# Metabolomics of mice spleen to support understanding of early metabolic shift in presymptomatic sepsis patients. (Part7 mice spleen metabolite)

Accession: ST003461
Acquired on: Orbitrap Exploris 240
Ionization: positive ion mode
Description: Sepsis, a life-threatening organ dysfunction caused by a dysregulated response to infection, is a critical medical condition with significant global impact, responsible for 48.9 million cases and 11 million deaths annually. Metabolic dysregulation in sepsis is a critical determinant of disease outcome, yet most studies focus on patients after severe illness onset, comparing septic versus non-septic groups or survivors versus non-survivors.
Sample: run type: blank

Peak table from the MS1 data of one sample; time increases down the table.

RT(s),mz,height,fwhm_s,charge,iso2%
826,563.467,4.9e4,5,-,-
827,340.394,1.3e5,23,-,-
827,337.932,7.2e4,28,-,-
827,246.178,6.7e4,7,-,-
827,184.133,6.6e4,45,-,-
827,89.964,6.4e4,57,-,-
827,196.126,5.6e4,14,-,-
827,628.499,1.7e5,7,1,-
827,96.044,7.0e4,22,-,-
827,184.144,6.2e4,7,-,-
827,518.812,5.9e4,6,-,-
827,332.289,5.9e4,7,-,-
827,241.180,5.5e4,6,-,-
827,320.920,5.2e4,5,-,-
828,528.767,6.9e4,7,-,-
828,503.799,6.8e4,18,-,-
828,152.969,6.6e4,33,-,-
828,142.086,6.4e4,3,-,-
828,716.437,6.2e4,9,-,-
828,142.123,6.0e4,5,-,-
828,67.054,5.8e4,16,-,-
828,141.001,5.8e4,6,-,-
829,446.801,7.5e4,21,-,-
829,804.489,7.1e4,7,-,-
829,422.311,7.1e4,11,-,-
829,584.473,2.3e5,7,1,-
829,568.442,8.4e4,6,-,-
830,237.221,6.6e4,11,-,-
830,192.008,6.1e4,22,-,-
831,206.988,7.8e4,12,-,-
831,556.442,6.0e4,4,-,-
831,146.118,6.0e4,7,-,-
831,464.431,5.9e4,7,-,-
831,502.839,5.7e4,6,-,-
831,106.086,5.6e4,5,-,-
831,352.306,5.5e4,10,-,-
831,197.117,7.6e4,22,-,-
831,701.410,5.6e4,7,-,-
832,601.374,8.1e4,40,-,-
832,127.075,7.3e4,41,-,-
832,257.247,6.8e4,11,-,-
832,158.962,6.5e4,12,-,-
832,73.969,6.3e4,16,-,-
832,215.126,6.3e4,17,-,-
832,144.102,5.2e4,7,-,-
833,297.242,5.8e4,4,-,-
833,200.164,5.4e4,11,-,-
833,233.175,7.2e4,5,-,-
833,282.204,6.3e4,11,-,-
833,656.494,6.0e4,5,-,-
833,447.282,5.9e4,7,-,-
833,380.301,5.4e4,7,-,-
833,309.241,5.4e4,4,-,-
834,540.447,2.5e5,8,1,-
834,470.812,8.7e4,18,-,-
834,153.127,6.3e4,9,-,-
834,315.253,5.4e4,12,-,-
835,308.295,1.2e5,6,-,-
835,694.496,1.1e5,14,-,-
835,136.990,9.5e4,63,-,-
835,719.703,9.3e4,14,-,-
835,467.301,7.5e4,13,-,-
835,148.097,6.6e4,7,-,-
835,70.073,6.5e4,9,-,-
835,328.011,5.5e4,3,-,-
835,300.290,7.4e4,46,-,-
835,481.891,6.2e4,8,-,-
835,270.279,6.1e4,5,-,-
835,760.463,5.3e4,5,-,-
836,291.195,7.9e4,55,-,-
836,524.416,7.1e4,3,-,-
836,180.102,6.3e4,6,-,-
836,183.174,6.2e4,4,-,-
836,143.107,5.9e4,10,-,-
836,551.345,5.7e4,5,-,-
837,315.134,8.2e4,18,-,-
837,99.080,7.8e4,147,-,-
837,359.352,6.7e4,11,-,-
837,431.777,6.2e4,12,-,-
837,394.352,6.0e4,6,-,-
837,277.201,5.4e4,7,-,-
837,135.102,7.4e4,31,-,-
837,326.147,6.7e4,14,-,-
837,125.107,5.7e4,5,-,-
838,533.340,7.4e4,4,-,-
838,181.987,6.9e4,12,-,-
838,319.284,6.3e4,18,-,-
838,308.279,6.0e4,12,-,-
838,114.055,5.2e4,7,-,-
838,496.421,2.9e5,8,1,-
838,632.277,2.5e5,49,-,-
838,587.868,7.8e4,4,-,-
838,612.468,7.6e4,7,-,-
838,233.175,7.0e4,3,-,-
838,218.212,6.6e4,5,-,-
838,97.101,6.2e4,10,-,-
838,804.489,6.0e4,7,-,-
838,121.954,5.8e4,17,-,-
839,469.329,6.4e4,32,-,-
839,440.267,6.0e4,12,-,-
840,154.123,7.5e4,5,-,-
840,448.350,6.4e4,7,-,-
840,119.086,6.3e4,16,-,-
840,256.300,5.0e4,5,-,-
840,511.328,8.0e4,10,-,-
840,246.178,6.2e4,9,-,-
840,128.964,5.4e4,5,-,-
840,672.411,5.3e4,18,-,-
841,243.195,8.7e4,16,-,-
841,114.066,6.5e4,5,-,-
842,649.303,3.0e5,49,1,-
842,331.889,7.6e4,50,-,-
842,88.022,7.4e4,23,-,-
842,183.174,6.3e4,11,-,-
842,380.301,6.2e4,5,-,-
842,158.118,6.0e4,11,-,-
842,111.044,5.6e4,6,-,-
842,156.102,5.5e4,14,-,-
842,376.820,5.1e4,3,-,-
842,452.395,3.0e5,8,1,-
842,141.001,6.2e4,8,-,-
842,193.159,5.7e4,9,-,-
842,361.222,5.7e4,11,-,-
842,133.962,5.1e4,8,-,-
843,670.233,2.4e5,47,1,-
843,434.852,8.2e4,95,-,-
843,245.051,6.0e4,7,-,-
844,303.289,2.4e5,7,-,-
844,391.342,9.4e4,6,-,-
844,568.442,7.4e4,7,-,-
844,268.227,7.0e4,16,-,-
844,237.221,6.4e4,13,-,-
844,518.369,1.1e5,11,-,-
844,481.817,9.0e4,145,-,-
844,633.280,8.1e4,32,-,-
844,320.316,7.7e4,6,-,-
844,446.802,7.3e4,16,-,-
844,532.710,6.6e4,24,-,-
844,196.126,6.2e4,7,-,-
844,282.204,5.1e4,4,-,-
845,408.368,1.9e5,7,-,-
845,365.303,6.4e4,3,-,-
846,343.296,7.9e4,24,-,-
846,448.350,6.8e4,24,-,-
846,556.442,6.1e4,8,-,-
846,309.241,6.0e4,11,-,-
846,88.039,5.4e4,12,-,-
846,88.087,6.3e4,6,-,-
846,313.178,6.1e4,12,-,-
846,96.044,5.7e4,8,-,-
846,447.282,5.6e4,18,-,-
847,528.768,6.2e4,15,-,-
847,237.185,5.7e4,3,-,-
848,364.342,2.1e5,7,-,-
848,347.316,1.5e5,7,-,-
848,489.315,6.9e4,12,-,-
848,125.107,5.8e4,4,-,-
848,135.102,5.5e4,9,-,-
848,87.077,2.4e5,7,-,-
848,491.309,7.2e4,11,-,-
848,233.175,6.7e4,9,-,-
848,330.009,6.3e4,4,-,-
848,440.869,5.4e4,3,-,-
848,535.836,5.4e4,4,-,-
849,631.392,9.0e4,10,-,-
849,518.812,6.8e4,27,-,-
849,154.123,6.3e4,20,-,-
849,142.123,5.8e4,6,-,-
849,320.920,5.3e4,16,-,-
850,297.279,1.8e5,8,-,-
850,207.159,7.2e4,48,-,-
850,109.065,6.2e4,7,-,-
850,133.959,5.8e4,6,-,-
850,246.243,5.4e4,14,-,-
850,102.055,5.4e4,10,-,-
850,548.452,1.6e5,36,1,-
850,554.410,9.8e4,20,-,-
850,394.352,8.3e4,13,-,-
850,175.036,7.1e4,7,-,-
850,230.890,6.8e4,21,-,-
850,524.416,6.7e4,6,-,-
850,471.795,5.7e4,6,-,-
851,481.890,7.0e4,10,-,-
851,89.964,6.9e4,12,-,-
851,347.125,6.3e4,36,-,-
851,637.468,6.3e4,8,-,-
851,513.416,6.2e4,16,-,-
851,656.401,5.3e4,6,-,-
852,152.969,7.0e4,16,-,-
852,130.123,6.2e4,7,-,-
852,309.227,6.2e4,8,-,-
852,111.055,5.1e4,6,-,-
852,265.104,4.4e4,3,-,-
852,434.852,7.8e4,25,-,-
852,744.452,6.9e4,9,-,-
852,551.345,6.8e4,9,-,-
852,192.008,5.9e4,5,-,-
852,241.143,5.7e4,8,-,-
852,309.936,5.6e4,15,-,-
852,184.144,5.2e4,8,-,-
853,380.301,9.4e4,10,-,-
853,253.946,4.8e4,11,-,-
854,125.032,8.5e4,132,-,-
854,288.290,5.7e4,5,-,-
854,481.817,8.3e4,20,-,-
854,469.295,7.5e4,58,-,-
854,172.170,7.0e4,47,-,-
854,365.303,6.3e4,30,-,-
855,181.987,6.6e4,7,-,-
855,631.894,6.6e4,5,-,-
855,148.097,6.4e4,18,-,-
855,452.395,5.7e4,7,-,-
856,253.142,7.5e4,36,-,-
856,422.311,6.8e4,51,-,-
856,608.386,6.1e4,22,-,-
856,535.335,8.9e4,116,-,-
856,185.154,7.5e4,39,-,-
856,595.372,6.6e4,5,-,-
856,804.489,5.8e4,11,-,-
856,141.001,5.5e4,6,-,-
857,230.183,7.5e4,35,-,-
857,467.301,7.4e4,18,-,-
857,246.178,7.2e4,24,-,-
857,225.110,6.4e4,18,-,-
858,694.496,9.0e4,11,-,-
858,587.868,7.5e4,18,-,-
858,503.799,6.5e4,11,-,-
858,431.777,5.3e4,16,-,-
858,661.538,8.4e4,39,-,-
858,237.221,5.4e4,5,-,-
859,521.829,7.6e4,22,-,-
859,220.935,7.3e4,18,-,-
859,647.558,6.1e4,3,-,-
859,233.175,5.8e4,6,-,-
860,563.466,7.1e4,3,-,-
860,207.174,6.7e4,40,-,-
860,320.920,6.5e4,5,-,-
860,195.101,5.7e4,3,-,-
860,281.211,5.4e4,3,-,-
860,219.138,5.3e4,7,-,-
860,457.329,9.6e4,6,-,-
860,150.112,6.0e4,16,-,-
860,159.102,5.8e4,7,-,-
860,114.066,5.6e4,15,-,-
861,631.393,9.0e4,32,-,-
861,139.075,7.7e4,50,-,-
861,573.358,7.3e4,13,-,-
861,187.096,6.9e4,22,-,-
861,133.960,6.5e4,9,-,-
861,300.290,6.1e4,14,-,-
861,566.570,5.7e4,16,-,-
861,180.102,5.1e4,7,-,-
862,193.159,6.4e4,19,-,-
862,134.997,4.9e4,8,-,-
862,475.173,7.8e4,12,-,-
862,601.374,7.2e4,16,-,-
862,184.133,7.0e4,32,-,-
862,282.204,6.5e4,32,-,-
862,506.191,6.2e4,8,-,-
862,191.143,5.3e4,11,-,-
863,371.226,1.0e5,16,-,-
863,417.336,8.3e4,5,-,-
863,555.353,7.9e4,12,-,-
863,481.890,7.0e4,14,-,-
863,489.314,6.8e4,5,-,-
863,591.496,6.3e4,16,-,-
863,268.227,5.3e4,5,-,-
863,132.102,4.9e4,8,-,-
863,553.116,7.3e4,12,-,-
863,653.407,7.2e4,21,-,-
863,202.144,6.7e4,18,-,-
863,700.261,6.3e4,6,-,-
863,343.296,6.2e4,11,-,-
863,88.039,5.7e4,4,-,-
863,244.227,5.6e4,7,-,-
864,557.348,9.9e4,43,-,-
864,407.185,7.9e4,11,-,-
864,383.352,6.3e4,5,-,-
864,328.011,6.0e4,11,-,-
864,295.226,5.5e4,5,-,-
865,87.077,2.1e5,17,-,-
865,341.268,8.8e4,7,-,-
865,513.416,6.7e4,26,-,-
865,210.110,6.7e4,11,-,-
865,89.964,6.5e4,9,-,-
865,337.932,5.8e4,10,-,-
865,135.969,5.7e4,8,-,-
865,402.358,5.3e4,7,-,-
865,229.143,8.3e4,45,-,-
865,369.384,7.4e4,32,-,-
865,647.559,7.4e4,7,-,-
865,197.117,7.2e4,34,-,-
865,196.126,6.7e4,4,-,-
865,397.271,6.6e4,40,-,-
865,143.107,6.2e4,19,-,-
865,609.881,5.9e4,8,-,-
866,207.159,6.2e4,5,-,-
866,245.051,5.3e4,16,-,-
867,213.185,7.5e4,11,-,-
867,225.185,6.9e4,78,-,-
867,142.086,6.0e4,5,-,-
867,563.466,5.2e4,5,-,-
867,129.091,5.0e4,6,-,-
867,262.916,4.6e4,5,-,-
867,297.242,6.5e4,17,-,-
867,308.279,6.3e4,9,-,-
867,440.267,6.2e4,18,-,-
867,595.372,6.1e4,12,-,-
867,610.184,5.8e4,5,-,-
868,114.066,7.2e4,5,-,-
868,127.075,6.6e4,12,-,-
868,156.102,6.1e4,7,-,-
868,215.164,4.8e4,5,-,-
869,356.279,1.7e5,9,-,-
869,67.054,6.0e4,26,-,-
869,565.855,1.1e5,39,-,-
869,158.962,7.4e4,17,-,-
869,211.094,6.1e4,6,-,-
869,154.123,5.8e4,9,-,-
869,155.047,5.6e4,8,-,-
869,348.311,5.3e4,11,-,-
869,615.455,4.8e4,9,-,-
870,233.175,5.7e4,8,-,-
870,551.345,4.8e4,4,-,-
871,84.044,8.1e4,57,-,-
871,326.147,7.6e4,35,-,-
871,532.710,7.6e4,11,-,-
871,135.102,7.2e4,17,-,-
871,202.144,5.2e4,6,-,-
871,439.379,6.7e4,30,-,-
872,445.288,7.1e4,9,-,-
872,177.112,5.9e4,13,-,-
873,206.988,8.0e4,36,-,-
873,168.102,6.0e4,5,-,-
873,119.086,6.0e4,27,-,-
873,114.055,5.7e4,4,-,-
873,89.964,6.4e4,19,-,-
873,96.044,5.8e4,9,-,-
873,332.290,5.3e4,6,-,-
874,187.096,7.6e4,11,-,-
874,127.112,6.8e4,9,-,-
874,237.221,6.7e4,4,-,-
874,241.143,6.3e4,4,-,-
875,376.819,5.0e4,3,-,-
875,129.048,7.0e4,41,-,-
875,313.310,7.0e4,20,-,-
875,192.008,6.2e4,24,-,-
875,309.241,5.7e4,9,-,-
875,397.271,5.5e4,9,-,-
876,380.337,7.3e4,44,-,-
876,143.107,6.1e4,14,-,-
876,244.227,5.7e4,9,-,-
877,402.358,8.1e4,10,-,-
877,452.395,6.5e4,7,-,-
877,467.301,6.1e4,9,-,-
877,132.102,5.0e4,7,-,-
877,334.308,1.2e5,14,-,-
877,528.768,6.1e4,28,-,-
877,431.777,5.2e4,5,-,-
878,469.295,7.9e4,20,-,-
878,448.350,7.8e4,27,-,-
878,152.969,7.2e4,21,-,-
878,496.421,6.8e4,13,-,-
878,716.437,5.9e4,9,-,-
878,744.453,5.6e4,7,-,-
878,207.159,5.3e4,4,-,-
878,135.080,4.9e4,8,-,-
879,343.296,6.8e4,16,-,-
879,142.086,6.0e4,5,-,-
879,267.268,5.5e4,5,-,-
879,199.133,7.1e4,55,-,-
879,380.301,6.1e4,6,-,-
880,279.232,7.9e4,108,-,-
880,533.340,7.8e4,6,-,-
880,158.962,6.6e4,7,-,-
880,218.211,6.3e4,10,-,-
880,609.880,5.9e4,5,-,-
880,131.118,5.9e4,9,-,-
880,177.112,5.7e4,4,-,-
880,243.122,5.5e4,7,-,-
880,513.823,5.1e4,6,-,-
881,213.185,6.6e4,11,-,-
881,172.170,6.4e4,20,-,-
881,369.384,6.1e4,6,-,-
881,114.066,6.5e4,14,-,-
882,455.288,6.2e4,8,-,-
883,85.101,7.3e4,41,-,-
883,337.932,5.7e4,18,-,-
883,313.178,5.5e4,6,-,-
883,88.039,5.4e4,6,-,-
883,203.107,5.4e4,3,-,-
883,135.969,5.2e4,5,-,-
884,125.032,7.6e4,26,-,-
884,148.973,5.3e4,5,-,-
884,207.138,4.8e4,6,-,-
885,237.185,8.1e4,39,-,-
885,196.126,6.6e4,12,-,-
885,114.055,5.8e4,18,-,-
885,285.206,4.9e4,6,-,-
885,181.987,6.5e4,20,-,-
